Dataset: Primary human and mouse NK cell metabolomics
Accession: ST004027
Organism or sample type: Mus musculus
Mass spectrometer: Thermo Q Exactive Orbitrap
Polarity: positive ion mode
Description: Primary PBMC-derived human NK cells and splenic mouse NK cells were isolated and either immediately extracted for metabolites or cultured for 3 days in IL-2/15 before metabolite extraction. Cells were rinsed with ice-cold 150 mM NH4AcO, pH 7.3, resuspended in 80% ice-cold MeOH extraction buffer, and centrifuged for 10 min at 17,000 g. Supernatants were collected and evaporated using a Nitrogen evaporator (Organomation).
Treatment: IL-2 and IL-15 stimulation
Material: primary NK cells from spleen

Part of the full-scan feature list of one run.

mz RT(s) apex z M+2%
89.072 1143 2.2e3 - -
359.205 1143 1.9e3 - -
142.006 1143 1.7e3 - -
249.123 1145 2.5e3 - -
110.060 1145 2.3e3 - -
222.966 1145 2.3e3 - -
283.154 1145 1.8e3 - -
188.176 1148 2.9e3 - -
158.097 1148 2.1e3 - -
125.108 1151 2.4e3 - -
159.149 1151 2.3e3 - -
140.021 1151 1.9e3 - -
267.159 1151 1.8e3 - -
286.201 1151 1.7e3 - -
95.086 1153 2.3e3 - -
134.118 1153 2.2e3 - -
362.217 1153 1.9e3 - -
140.997 1153 1.9e3 - -
684.202 1153 1.8e3 - -
165.128 1155 2.8e3 - -
269.175 1155 2.6e3 - -
193.144 1155 2.6e3 - -
253.143 1155 2.4e3 - -
262.144 1155 1.8e3 - -
163.112 1155 1.8e3 - -
99.045 1158 2.6e3 - -
237.185 1158 2.2e3 - -
259.190 1160 2.4e3 - -
208.134 1160 2.1e3 - -
229.118 1160 2.0e3 - -
225.185 1160 1.9e3 - -
177.091 1160 1.9e3 - -
149.133 1160 1.9e3 - -
240.123 1160 1.8e3 - -
124.044 1160 1.8e3 - -
242.175 1160 1.8e3 - -
304.212 1163 2.9e3 - -
136.022 1163 2.5e3 - -
401.248 1163 2.5e3 - -
305.251 1163 2.4e3 - -
216.048 1163 2.3e3 - -
209.129 1163 2.1e3 - -
234.170 1163 2.1e3 - -
229.107 1163 2.0e3 - -
255.195 1163 2.0e3 - -
336.147 1163 1.9e3 - -
452.880 1163 1.7e3 - -
273.960 1163 1.7e3 - -
292.212 1165 2.0e3 - -
373.945 1165 1.8e3 - -
288.217 1168 1.8e3 - -
214.180 1170 1.4e3 - -
260.222 1173 2.2e3 - -
141.128 1173 1.9e3 - -
174.149 1176 2.7e3 - -
354.212 1176 2.4e3 - -
684.203 1176 2.3e3 - -
159.102 1176 2.0e3 - -
267.159 1176 1.7e3 - -
240.159 1178 2.1e3 - -
95.086 1178 1.8e3 - -
183.098 1178 1.4e3 - -
212.112 1181 2.6e3 - -
348.202 1181 2.2e3 - -
169.159 1181 2.1e3 - -
163.030 1183 5.2e3 - -
306.191 1183 5.1e3 - -
300.202 1183 2.5e3 - -
88.040 1183 1.8e3 - -
359.205 1183 1.8e3 - -
362.217 1183 1.6e3 - -
188.092 1186 3.9e3 - -
151.148 1186 2.6e3 - -
134.097 1188 2.9e3 - -
229.155 1188 2.3e3 - -
137.108 1188 2.0e3 - -
147.113 1188 1.9e3 - -
147.102 1188 1.9e3 - -
284.149 1188 1.8e3 - -
211.144 1188 1.7e3 - -
127.087 1191 2.9e3 - -
212.078 1191 2.7e3 - -
300.181 1191 2.3e3 - -
294.155 1191 1.9e3 - -
102.055 1193 5.2e3 - -
201.149 1193 3.0e3 - -
171.186 1193 2.5e3 - -
99.081 1193 2.4e3 - -
149.096 1196 2.3e3 - -
141.128 1196 2.2e3 - -
262.144 1196 1.8e3 - -
269.247 1196 1.8e3 - -
120.048 1198 2.3e3 - -
274.201 1201 3.0e3 - -
305.252 1201 2.9e3 - -
125.108 1201 2.7e3 - -
234.170 1201 2.2e3 - -
162.128 1201 2.1e3 - -
209.158 1201 2.1e3 - -
155.118 1201 2.1e3 - -
261.160 1201 1.9e3 - -
222.149 1201 1.8e3 - -
212.104 1203 1.3e4 - -
89.108 1203 2.4e3 - -
376.233 1203 2.0e3 - -
391.955 1203 2.0e3 - -
353.207 1203 1.8e3 - -
152.047 1206 3.0e3 - -
139.030 1206 2.2e3 - -
210.197 1206 2.0e3 - -
99.045 1206 1.7e3 - -
143.118 1206 1.7e3 - -
123.092 1208 2.4e3 - -
214.180 1208 2.1e3 - -
358.201 1211 7.3e3 - -
144.043 1211 5.6e3 - -
429.279 1211 3.4e3 - -
276.217 1211 3.3e3 - -
110.061 1211 3.0e3 - -
223.169 1211 2.9e3 - -
144.081 1211 2.7e3 - -
286.201 1211 2.4e3 - -
188.165 1211 2.4e3 - -
95.086 1211 2.4e3 - -
255.207 1211 2.1e3 - -
144.066 1213 6.4e3 - -
150.027 1213 4.4e3 - -
248.149 1213 3.7e3 - -
144.102 1213 3.4e3 - -
149.060 1213 3.2e3 - -
134.118 1213 3.1e3 - -
200.184 1213 3.0e3 - -
223.133 1213 3.0e3 - -
277.957 1213 2.7e3 - -
236.165 1213 2.4e3 - -
326.196 1213 2.4e3 - -
260.186 1213 2.4e3 - -
190.090 1213 2.3e3 - -
233.968 1213 2.2e3 - -
212.082 1216 5.4e3 - -
190.108 1216 4.1e3 - -
204.160 1216 3.3e3 - -
167.034 1216 3.2e3 - -
137.133 1216 3.0e3 - -
271.190 1216 2.8e3 - -
348.238 1216 2.5e3 - -
89.072 1216 2.5e3 - -
211.097 1216 2.4e3 - -
206.139 1216 2.4e3 - -
250.128 1216 2.2e3 - -
302.160 1216 1.9e3 - -
214.107 1216 1.8e3 - -
202.108 1218 4.3e3 - -
276.181 1218 4.1e3 - -
612.182 1218 3.5e3 - -
239.149 1218 3.2e3 - -
254.139 1218 3.2e3 - -
251.128 1218 2.9e3 - -
236.149 1218 2.9e3 - -
143.070 1218 2.8e3 - -
365.207 1218 2.8e3 - -
240.123 1218 2.6e3 - -
331.174 1218 2.5e3 - -
244.191 1218 2.4e3 - -
225.112 1218 2.3e3 - -
284.149 1218 2.0e3 - -
300.217 1218 1.9e3 - -
212.106 1221 1.3e4 - -
290.196 1221 7.3e3 - -
181.086 1221 3.6e3 - -
148.097 1221 3.1e3 - -
538.163 1221 2.9e3 - -
229.155 1221 2.7e3 - -
238.180 1221 2.6e3 - -
165.128 1221 2.5e3 - -
244.118 1221 2.5e3 - -
189.149 1221 2.1e3 - -
218.175 1221 2.1e3 - -
140.997 1221 2.1e3 - -
229.180 1221 1.9e3 - -
136.076 1223 4.5e3 - -
236.113 1223 4.0e3 - -
235.137 1223 3.8e3 - -
373.945 1223 2.8e3 - -
159.149 1223 2.3e3 - -
334.222 1223 2.3e3 - -
203.128 1223 2.1e3 - -
147.113 1223 2.1e3 - -
147.102 1223 2.1e3 - -
133.086 1223 1.9e3 - -
332.280 1223 1.9e3 - -
257.211 1223 1.5e3 - -
428.276 1226 1.4e4 - -
231.159 1226 4.0e3 - -
332.207 1226 3.1e3 - -
89.080 1226 3.1e3 - -
278.196 1226 2.6e3 - -
135.081 1226 2.5e3 - -
258.207 1226 2.4e3 - -
318.227 1226 2.4e3 - -
275.091 1226 2.4e3 - -
236.074 1226 2.3e3 - -
292.212 1226 2.2e3 - -
157.097 1226 1.9e3 - -
212.085 1228 1.4e4 - -
212.087 1228 1.3e4 - -
364.233 1228 3.6e3 - -
248.186 1228 3.3e3 - -
301.165 1228 3.2e3 - -
80.050 1228 2.9e3 - -
255.232 1228 2.7e3 - -
107.086 1228 2.7e3 - -
229.107 1228 2.6e3 - -
240.160 1228 2.4e3 - -
177.128 1228 2.3e3 - -
286.201 1228 2.2e3 - -
378.901 1228 2.2e3 - -
344.206 1228 2.1e3 - -
219.983 1228 2.0e3 - -
287.222 1230 5.3e3 - -
195.088 1230 4.1e3 - -
285.181 1230 3.9e3 - -
82.014 1230 2.9e3 - -
273.960 1230 2.6e3 - -
297.960 1230 2.6e3 - -
169.159 1230 2.6e3 - -
128.071 1230 2.6e3 - -
185.129 1230 2.4e3 - -
215.103 1230 2.3e3 - -
99.045 1230 2.3e3 - -
308.207 1230 2.2e3 - -
170.126 1230 2.2e3 - -
186.120 1230 2.1e3 - -
162.071 1233 4.5e3 - -
274.994 1233 4.2e3 - -
284.197 1233 3.5e3 - -
324.217 1233 3.2e3 - -
212.113 1233 2.9e3 - -
302.196 1233 2.8e3 - -
86.061 1233 2.8e3 - -
234.170 1233 2.7e3 - -
384.221 1233 2.4e3 - -
212.075 1233 2.1e3 - -
336.148 1233 2.0e3 - -
158.097 1233 1.8e3 - -
320.207 1236 4.5e3 - -
316.212 1236 3.2e3 - -
196.097 1236 3.0e3 - -
346.222 1236 3.0e3 - -
280.175 1236 3.0e3 - -
272.258 1236 2.4e3 - -
141.128 1236 2.3e3 - -
359.205 1236 2.2e3 - -
149.133 1236 2.1e3 - -
198.001 1238 1.5e4 - -
166.046 1238 1.1e4 - -
270.148 1238 5.6e3 - -
123.056 1238 3.5e3 - -
206.139 1238 2.3e3 - -
236.165 1238 2.3e3 - -
262.144 1238 2.1e3 - -
223.169 1238 2.0e3 - -
145.019 1240 9.7e3 - -
316.175 1240 2.9e3 - -
90.056 1240 2.7e3 - -
244.202 1240 2.5e3 - -
124.044 1240 2.0e3 - -
305.252 1243 3.4e3 - -
150.076 1243 3.2e3 - -
98.097 1243 2.1e3 - -
250.165 1243 1.9e3 - -
97.992 1245 1.2e4 - -
159.065 1245 3.0e3 - -
188.165 1245 2.4e3 - -
378.900 1245 2.0e3 - -
137.984 1245 1.7e3 - -
232.118 1247 3.2e3 - -
245.138 1247 3.0e3 - -
221.017 1247 2.9e3 - -
155.118 1247 2.7e3 - -
123.092 1247 2.1e3 - -
221.074 1247 2.1e3 - -
208.134 1247 1.9e3 - -
258.157 1250 8.1e3 - -
199.980 1250 3.5e3 - -
464.373 1250 3.0e3 - -
110.061 1250 2.5e3 - -
249.124 1250 2.5e3 - -
253.143 1252 3.0e3 - -
286.165 1252 2.8e3 - -
159.102 1252 2.5e3 - -
354.212 1252 1.8e3 - -
236.073 1252 1.8e3 - -
264.181 1255 3.4e3 - -
244.118 1255 3.1e3 - -
392.287 1255 2.9e3 - -
376.233 1255 2.1e3 - -
127.087 1255 2.1e3 - -
203.128 1255 2.1e3 - -
423.183 1257 2.9e3 - -
304.212 1257 2.6e3 - -
126.103 1257 2.3e3 - -
250.128 1257 2.0e3 - -
161.081 1257 1.7e3 - -
173.017 1260 7.5e3 - -
159.149 1260 2.1e3 - -
257.968 1260 2.1e3 - -
186.120 1260 1.9e3 - -
120.043 1260 1.8e3 - -
212.081 1262 5.2e3 - -
135.081 1262 2.8e3 - -
201.149 1262 2.4e3 - -
242.175 1262 2.3e3 - -
391.956 1262 2.2e3 - -
171.146 1262 2.1e3 - -
170.081 1262 1.9e3 - -
295.190 1262 1.9e3 - -
234.207 1262 1.9e3 - -
251.978 1265 4.5e3 - -
452.322 1265 2.7e3 - -
137.108 1265 2.6e3 - -
133.086 1265 2.2e3 - -
225.185 1265 2.0e3 - -
122.007 1265 1.9e3 - -
129.128 1267 2.7e3 - -
271.154 1267 2.6e3 - -
157.097 1267 2.1e3 - -
176.128 1267 2.1e3 - -
259.190 1267 2.1e3 - -
240.123 1267 2.1e3 - -
260.222 1267 2.0e3 - -
331.174 1267 2.0e3 - -
163.123 1267 1.6e3 - -
143.070 1270 2.9e3 - -
134.097 1270 2.5e3 - -
223.980 1270 2.2e3 - -
91.055 1270 2.1e3 - -
238.144 1270 2.0e3 - -
274.238 1270 1.6e3 - -
292.212 1272 2.4e3 - -
353.207 1272 1.9e3 - -
212.109 1275 5.0e3 - -
259.149 1275 4.4e3 - -
277.958 1275 2.7e3 - -
159.158 1275 2.1e3 - -
362.217 1275 2.1e3 - -
132.066 1275 1.9e3 - -
139.030 1277 3.2e3 - -
214.107 1277 2.5e3 - -
186.186 1277 2.2e3 - -
248.186 1277 2.2e3 - -
288.144 1277 2.2e3 - -
162.046 1277 1.9e3 - -
144.081 1280 2.2e3 - -
233.968 1280 2.1e3 - -
147.102 1280 2.0e3 - -
151.076 1280 1.9e3 - -
229.107 1282 2.1e3 - -
332.280 1282 2.0e3 - -
326.196 1282 1.8e3 - -
462.147 1285 2.4e3 - -
98.097 1285 2.4e3 - -
128.071 1285 2.2e3 - -
81.071 1285 1.8e3 - -
102.014 1287 1.1e4 - -
250.994 1287 4.9e3 - -
226.107 1287 2.7e3 - -
290.160 1287 2.2e3 - -
168.044 1287 1.9e3 - -
243.159 1287 1.8e3 - -
210.149 1287 1.6e3 - -
136.022 1290 2.8e3 - -
257.968 1290 2.4e3 - -
316.212 1290 2.3e3 - -
163.112 1290 1.9e3 - -
124.044 1292 1.9e3 - -
256.984 1292 1.7e3 - -
203.128 1292 1.6e3 - -
611.185 1295 4.5e3 - -
538.163 1295 2.9e3 - -
423.183 1295 2.6e3 - -
183.098 1295 1.7e3 - -
155.070 1297 5.5e3 - -
212.081 1297 5.0e3 - -
192.131 1297 2.7e3 - -
346.982 1297 2.5e3 - -
300.202 1297 2.1e3 - -
334.186 1297 2.1e3 - -
214.180 1297 2.1e3 - -
275.149 1297 1.8e3 - -
336.147 1297 1.7e3 - -
227.212 1297 1.5e3 - -
127.087 1300 2.3e3 - -
162.113 1300 2.1e3 - -
165.068 1300 2.0e3 - -
167.147 1300 1.8e3 - -
131.118 1300 1.6e3 - -
223.144 1302 2.8e3 - -
283.154 1302 2.1e3 - -
197.129 1302 1.8e3 - -
